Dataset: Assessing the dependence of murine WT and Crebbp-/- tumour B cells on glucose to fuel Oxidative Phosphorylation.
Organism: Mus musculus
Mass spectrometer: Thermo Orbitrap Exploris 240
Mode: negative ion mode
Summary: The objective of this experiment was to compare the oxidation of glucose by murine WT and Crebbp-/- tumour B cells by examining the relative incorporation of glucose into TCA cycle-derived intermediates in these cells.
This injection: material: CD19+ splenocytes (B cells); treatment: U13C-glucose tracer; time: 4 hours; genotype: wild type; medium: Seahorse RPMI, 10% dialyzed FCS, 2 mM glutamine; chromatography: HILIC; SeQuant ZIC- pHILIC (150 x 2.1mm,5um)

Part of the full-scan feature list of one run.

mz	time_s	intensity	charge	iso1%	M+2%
816.603	929	4.9e4	-	-	-
517.746	929	4.4e4	-	-	-
694.664	929	4.3e4	-	-	-
344.862	929	4.1e4	-	-	-
612.718	929	3.5e4	-	-	-
241.217	929	3.3e4	-	-	-
382.818	930	5.3e5	-	-	-
262.878	930	1.9e5	-	-	-
504.757	930	1.8e5	-	-	-
548.747	930	1.7e5	-	-	-
304.870	930	9.7e4	-	-	-
830.579	930	9.0e4	-	-	-
426.808	930	9.0e4	-	-	-
670.685	930	8.7e4	-	-	-
588.700	930	8.2e4	-	-	-
648.703	930	7.6e4	-	-	-
626.695	930	6.9e4	-	-	-
506.754	930	6.2e4	-	-	-
792.623	930	5.3e4	-	-	-
832.577	930	5.3e4	-	-	-
526.764	930	5.1e4	-	-	-
395.808	930	4.1e4	-	-	-
495.764	930	3.6e4	-	-	-
464.764	931	5.2e5	1	9	25
586.702	931	1.9e5	-	-	-
564.721	931	1.9e5	-	-	-
74.968	931	1.2e5	-	-	-
846.553	931	7.7e4	-	-	-
566.718	931	7.5e4	-	-	-
626.720	931	6.5e4	-	-	-
457.776	931	5.6e4	-	-	-
808.596	931	5.6e4	-	-	-
770.641	931	5.4e4	-	-	-
726.612	931	4.1e4	-	-	-
473.750	931	4.0e4	-	-	-
360.836	931	3.9e4	-	-	-
86.985	931	3.6e4	-	-	-
672.683	931	3.4e4	-	-	-
266.011	931	3.3e4	-	-	-
154.915	932	5.7e5	-	-	-
398.792	932	4.6e5	-	-	-
156.952	932	2.6e5	-	-	-
320.844	932	2.1e5	-	-	-
360.797	932	1.6e5	-	-	-
520.730	932	1.3e5	-	-	-
442.782	932	1.3e5	-	-	-
400.790	932	1.2e5	-	-	-
216.916	932	1.1e5	-	-	-
686.659	932	8.8e4	-	-	-
119.002	932	8.5e4	-	-	-
708.641	932	8.3e4	1	34	57
862.526	932	7.1e4	-	-	-
582.692	932	6.7e4	-	-	-
724.614	932	6.2e4	-	-	-
130.975	932	6.1e4	-	-	-
642.669	932	5.9e4	-	-	-
824.570	932	5.2e4	-	-	-
298.862	932	4.9e4	-	-	-
460.754	932	4.9e4	-	-	-
553.729	932	4.7e4	1	57	-
748.658	932	4.5e4	-	-	-
444.780	932	4.1e4	-	-	-
718.606	932	3.8e4	-	-	-
826.569	932	3.6e4	-	-	-
198.905	933	6.1e5	-	-	-
194.908	933	2.1e5	-	-	-
458.756	933	1.6e5	-	-	-
172.917	933	1.3e5	-	-	-
482.735	933	1.2e5	-	-	-
200.903	933	1.1e5	-	-	-
156.914	933	8.0e4	-	-	-
338.815	933	7.9e4	-	-	-
404.826	933	7.0e4	-	-	-
702.632	933	6.6e4	-	-	-
522.728	933	6.1e4	-	-	-
430.740	933	5.0e4	-	-	-
504.782	933	4.9e4	-	-	-
503.751	933	4.8e4	-	-	-
260.906	933	4.5e4	-	-	-
840.544	933	3.9e4	-	-	-
658.642	933	3.5e4	-	-	-
647.671	933	3.5e4	-	-	-
604.738	933	3.5e4	-	-	-
188.939	934	4.9e5	-	-	-
228.932	934	4.5e5	-	-	-
116.929	934	3.3e5	-	-	-
200.942	934	3.2e5	-	-	-
206.911	934	1.6e5	-	-	-
74.025	934	1.4e5	-	-	-
140.940	934	1.0e5	-	-	-
141.974	934	9.8e4	-	-	-
184.929	934	6.3e4	-	-	-
161.957	934	4.4e4	-	-	-
614.698	934	3.8e4	-	-	-
261.883	934	3.5e4	-	-	-
606.711	934	3.4e4	-	-	-
615.697	934	3.3e4	-	-	-
102.020	934	3.3e4	-	-	-
172.926	935	5.2e4	-	-	-
322.842	935	5.2e4	-	-	-
848.551	935	5.0e4	-	-	-
598.666	935	4.1e4	-	-	-
511.738	935	3.5e4	-	-	-
358.799	936	6.1e5	1	4	-
480.738	936	4.0e5	-	-	-
292.828	936	3.0e5	-	-	-
414.766	936	2.2e5	-	-	-
336.817	936	2.1e5	-	-	-
278.852	936	1.9e5	-	-	-
496.712	936	1.8e5	-	-	-
374.773	936	1.6e5	-	-	-
580.695	936	1.6e5	-	-	-
602.676	936	1.4e5	-	-	-
420.800	936	1.2e5	-	-	-
436.774	936	9.6e4	-	-	-
294.826	936	8.8e4	-	-	-
536.704	936	8.2e4	-	-	-
416.764	936	7.9e4	-	-	-
664.676	936	7.9e4	1	38	51
618.650	936	7.7e4	-	-	-
680.650	936	6.4e4	-	-	-
596.669	936	6.4e4	-	-	-
376.771	936	6.2e4	-	-	-
604.674	936	6.2e4	-	-	-
96.989	936	5.7e4	-	-	-
129.019	936	5.3e4	-	-	-
786.614	936	5.1e4	-	-	-
474.730	936	5.1e4	-	-	-
658.669	936	4.4e4	-	-	-
512.685	936	4.4e4	-	-	-
438.772	936	4.4e4	-	-	-
422.798	936	4.3e4	-	-	-
740.588	936	4.3e4	-	-	-
764.632	936	4.2e4	-	-	-
536.730	936	3.7e4	-	-	-
802.588	936	3.7e4	-	-	-
620.713	936	3.7e4	-	-	-
538.702	936	3.6e4	-	-	-
561.716	936	3.5e4	-	-	-
552.678	936	3.4e4	-	-	-
562.715	936	3.4e4	-	-	-
498.709	937	8.2e4	-	-	-
542.738	937	7.1e4	-	-	-
642.695	937	6.5e4	-	-	-
254.863	937	6.2e4	-	-	-
520.756	937	6.1e4	-	-	-
558.712	937	5.8e4	-	-	-
620.648	937	3.8e4	-	-	-
644.692	937	3.3e4	-	-	-
115.004	938	6.1e4	-	-	-
704.631	938	3.8e4	-	-	-
498.739	939	3.5e4	-	-	-
514.737	939	3.3e4	-	-	-
376.801	939	4.9e4	-	-	-
458.747	939	3.4e4	-	-	-
310.878	941	4.7e5	-	-	-
432.816	941	4.0e5	-	-	-
416.842	941	2.2e5	-	-	-
554.754	941	1.5e5	-	-	-
472.808	941	1.5e5	-	-	-
440.803	941	9.7e4	1	27	-
538.780	941	9.0e4	-	-	-
676.693	941	8.3e4	-	-	-
660.718	941	7.1e4	-	-	-
387.820	941	5.6e4	-	-	-
434.813	941	5.5e4	-	-	-
516.799	941	5.4e4	-	-	-
594.747	941	5.4e4	-	-	-
371.846	941	5.1e4	-	-	-
612.715	941	3.9e4	-	-	-
556.752	941	3.9e4	-	-	-
437.794	942	4.3e4	1	32	-
298.877	942	4.1e4	-	-	-
498.763	942	3.5e4	-	-	-
94.993	943	3.4e5	-	-	-
442.773	943	6.3e4	-	-	-
482.765	943	4.9e4	-	-	-
256.864	943	3.4e4	-	-	-
320.835	944	4.5e4	-	-	-
216.931	944	4.1e4	-	-	-
80.965	945	6.3e5	-	-	-
296.856	945	3.7e4	-	-	-
294.855	945	3.4e4	-	-	-
360.827	946	8.9e4	-	-	-
350.870	947	2.3e5	-	-	-
466.791	947	5.5e4	-	-	-
282.903	947	4.9e4	-	-	-
162.960	948	2.6e5	-	-	-
426.799	948	9.6e4	-	-	-
450.817	949	5.0e4	-	-	-
304.861	949	3.6e4	-	-	-
327.985	950	6.4e4	-	-	-
280.883	950	5.1e4	-	-	-
532.762	950	3.6e4	-	-	-
165.058	951	6.7e4	-	-	-
268.924	951	4.9e4	-	-	-
238.889	952	1.8e5	-	-	-
278.881	952	1.3e5	-	-	-
410.825	952	9.6e4	-	-	-
266.929	952	4.2e4	-	-	-
162.960	953	2.4e5	-	-	-
393.957	953	4.4e4	-	-	-
116.929	954	1.3e5	-	-	-
344.853	954	1.2e5	-	-	-
240.890	954	5.8e4	-	-	-
174.918	957	3.5e4	-	-	-
90.971	958	4.5e5	-	-	-
228.932	960	3.3e5	-	-	-
162.960	960	2.8e5	-	-	-
188.939	960	1.9e5	-	-	-
294.904	960	9.3e4	-	-	-
334.897	960	9.1e4	-	-	-
200.957	960	5.8e4	-	-	-
400.868	960	5.8e4	-	-	-
206.950	960	4.6e4	-	-	-
312.914	960	3.4e4	-	-	-
165.058	962	6.0e4	-	-	-
194.952	963	9.0e4	-	-	-
118.051	965	3.5e4	-	-	-
264.908	967	3.7e4	-	-	-
169.098	968	3.5e5	-	-	-
288.887	969	3.6e4	-	-	-
162.960	970	2.4e5	-	-	-
328.879	970	1.2e5	-	-	-
394.851	970	4.6e4	-	-	-
377.983	970	4.2e4	-	-	-
134.986	970	4.1e4	-	-	-
78.959	971	6.5e4	-	-	-
262.907	973	1.9e5	-	-	-
235.904	975	3.8e4	-	-	-
80.965	977	6.2e5	-	-	-
224.916	977	6.6e4	-	-	-
258.891	977	4.9e4	-	-	-
158.944	978	4.8e4	-	-	-
180.958	978	3.7e4	-	-	-
376.860	980	4.2e4	-	-	-
280.873	981	4.4e4	-	-	-
222.915	983	2.8e5	-	-	-
234.945	983	6.3e4	-	-	-
194.906	984	4.9e5	-	-	-
117.929	984	7.1e4	-	-	-
114.934	984	3.7e4	-	-	-
194.952	989	1.2e5	-	-	-
294.912	989	6.3e4	-	-	-
354.878	989	5.5e4	-	-	-
296.883	989	5.1e4	-	-	-
196.936	991	9.6e4	-	-	-
90.971	993	5.6e5	-	-	-
103.999	993	4.4e4	-	-	-
162.960	997	1.5e5	-	-	-
94.993	998	4.6e5	-	-	-
162.960	1003	1.5e5	-	-	-
80.965	1005	6.1e5	-	-	-
322.862	1005	3.7e4	-	-	-
90.971	1006	6.0e5	-	-	-
195.906	1010	2.3e5	-	-	-
272.883	1010	1.1e5	-	-	-
117.929	1010	9.3e4	-	-	-
192.911	1010	6.8e4	-	-	-
165.058	1014	6.2e4	-	-	-
195.906	1017	2.2e5	-	-	-
272.883	1017	1.2e5	-	-	-
117.929	1017	9.6e4	-	-	-
192.911	1017	5.7e4	-	-	-
94.993	1018	4.5e5	-	-	-
117.929	1029	9.6e4	-	-	-
80.965	1031	6.1e5	-	-	-
90.971	1033	6.0e5	-	-	-
162.960	1034	1.1e5	-	-	-
254.919	1035	1.4e5	-	-	-
169.098	1037	3.7e5	-	-	-
156.943	1037	2.6e5	-	-	-
192.920	1040	6.6e4	-	-	-
162.960	1041	1.0e5	-	-	-
94.993	1044	4.4e5	-	-	-
90.971	1046	6.3e5	-	-	-
195.906	1046	2.3e5	-	-	-
272.883	1046	1.3e5	-	-	-
192.911	1046	7.5e4	-	-	-
80.965	1047	6.1e5	-	-	-
169.098	1055	4.0e5	-	-	-
96.960	1055	3.4e4	-	-	-
80.965	1056	6.1e5	-	-	-
154.960	1057	5.8e4	-	-	-
162.960	1058	1.0e5	-	-	-
250.948	1059	2.1e5	-	-	-
162.960	1063	1.0e5	-	-	-
117.929	1066	1.2e5	-	-	-
272.883	1066	5.4e4	-	-	-
114.934	1066	5.1e4	-	-	-
172.970	1070	1.4e5	-	-	-
94.993	1074	4.5e5	-	-	-
80.965	1078	6.1e5	-	-	-
117.929	1078	8.5e4	-	-	-
272.883	1078	3.5e4	-	-	-
94.993	1081	4.5e5	-	-	-
165.058	1087	5.8e4	-	-	-
208.954	1087	3.9e4	-	-	-
332.896	1087	3.9e4	-	-	-
90.971	1090	6.4e5	-	-	-
169.098	1092	4.7e5	-	-	-
162.960	1092	8.1e4	-	-	-
168.961	1093	7.5e4	-	-	-
163.062	1096	7.0e5	-	-	-
94.993	1100	4.6e5	-	-	-
164.939	1101	8.8e4	-	-	-
580.258	1102	5.7e4	-	-	-
80.965	1104	6.1e5	-	-	-
388.854	1104	3.6e4	-	-	-
195.906	1106	1.4e5	-	-	-
272.883	1106	8.5e4	-	-	-
191.020	1107	7.0e4	-	-	-
328.887	1108	3.8e4	-	-	-
195.906	1110	1.4e5	-	-	-
169.098	1111	4.4e5	-	-	-
162.960	1112	7.9e4	-	-	-
163.062	1114	6.9e5	-	-	-
90.971	1114	6.8e5	-	-	-
94.993	1114	4.5e5	-	-	-
165.058	1114	5.4e4	-	-	-
80.965	1115	6.2e5	-	-	-
288.895	1115	4.3e4	-	-	-
94.993	1118	4.3e5	-	-	-
165.058	1118	5.5e4	-	-	-
163.062	1121	6.9e5	-	-	-
169.098	1124	4.6e5	-	-	-
165.058	1125	4.9e4	-	-	-
163.062	1132	6.8e5	-	-	-
165.058	1134	5.2e4	-	-	-
90.971	1135	6.8e5	-	-	-
117.929	1135	7.4e4	-	-	-
80.965	1136	6.3e5	-	-	-
228.928	1136	4.4e4	-	-	-
90.971	1141	6.9e5	-	-	-
256.890	1141	9.8e4	-	-	-
190.919	1141	4.9e4	-	-	-
74.994	1141	4.4e4	-	-	-
89.024	1143	4.3e5	-	-	-
305.994	1143	1.1e5	-	-	-
117.929	1143	7.9e4	-	-	-
266.038	1143	6.8e4	-	-	-
280.015	1143	3.7e4	-	-	-
80.965	1145	6.8e5	-	-	-
135.093	1145	5.2e5	-	-	-
284.049	1145	3.3e4	-	-	-
186.104	1146	5.1e5	-	-	-
170.997	1146	4.5e5	-	-	-
195.906	1146	1.9e5	-	-	-
192.911	1146	5.1e4	-	-	-
74.025	1147	1.4e5	-	-	-
371.966	1147	6.3e4	-	-	-
307.995	1147	3.3e4	-	-	-
140.025	1148	3.7e5	-	-	-
81.046	1149	5.3e5	-	-	-
166.057	1149	5.7e4	-	-	-
406.902	1150	1.3e5	-	-	-
240.022	1150	7.5e4	-	-	-
411.958	1152	5.9e4	-	-	-
473.283	1153	1.1e5	1	31	-
190.016	1153	6.9e4	-	-	-
235.170	1153	6.4e4	-	-	-
281.151	1153	5.9e4	-	-	-
235.121	1154	2.8e5	1	15	-
165.021	1154	2.3e5	1	11	-
328.925	1154	1.6e5	1	19	-
166.016	1154	9.1e4	-	-	-
155.044	1154	7.6e4	-	-	-
244.906	1154	4.4e4	-	-	-
355.187	1154	4.3e4	-	-	-
221.155	1155	1.9e5	1	16	-
314.886	1155	8.2e4	-	-	-
90.010	1155	6.1e4	-	-	-
480.348	1155	3.4e4	-	-	-
172.993	1155	3.3e4	-	-	-
140.025	1156	6.1e5	1	9	-
189.132	1156	1.0e5	-	-	-
308.057	1156	5.8e4	-	-	-
233.924	1156	4.1e4	-	-	-
286.014	1156	4.0e4	-	-	-
205.160	1157	4.0e5	1	16	-
312.011	1157	1.8e5	-	-	-
162.960	1157	1.7e5	-	-	-
444.199	1157	9.6e4	-	-	-
292.192	1157	8.4e4	-	-	-
226.181	1157	6.7e4	-	-	-
141.021	1157	5.8e4	-	-	-
361.260	1157	5.7e4	-	-	-
111.000	1157	5.7e4	-	-	-
206.155	1157	3.5e4	-	-	-
154.947	1158	3.1e5	-	-	-
173.957	1158	1.7e5	1	17	-
228.932	1158	1.5e5	-	-	-
174.955	1158	1.1e5	-	-	-
336.327	1158	4.9e4	-	-	-
294.904	1158	3.9e4	-	-	-
188.939	1159	8.9e4	-	-	-
377.983	1159	7.3e4	-	-	-
392.863	1159	4.4e4	-	-	-
327.985	1159	3.4e4	-	-	-
106.041	1160	3.6e5	-	-	-
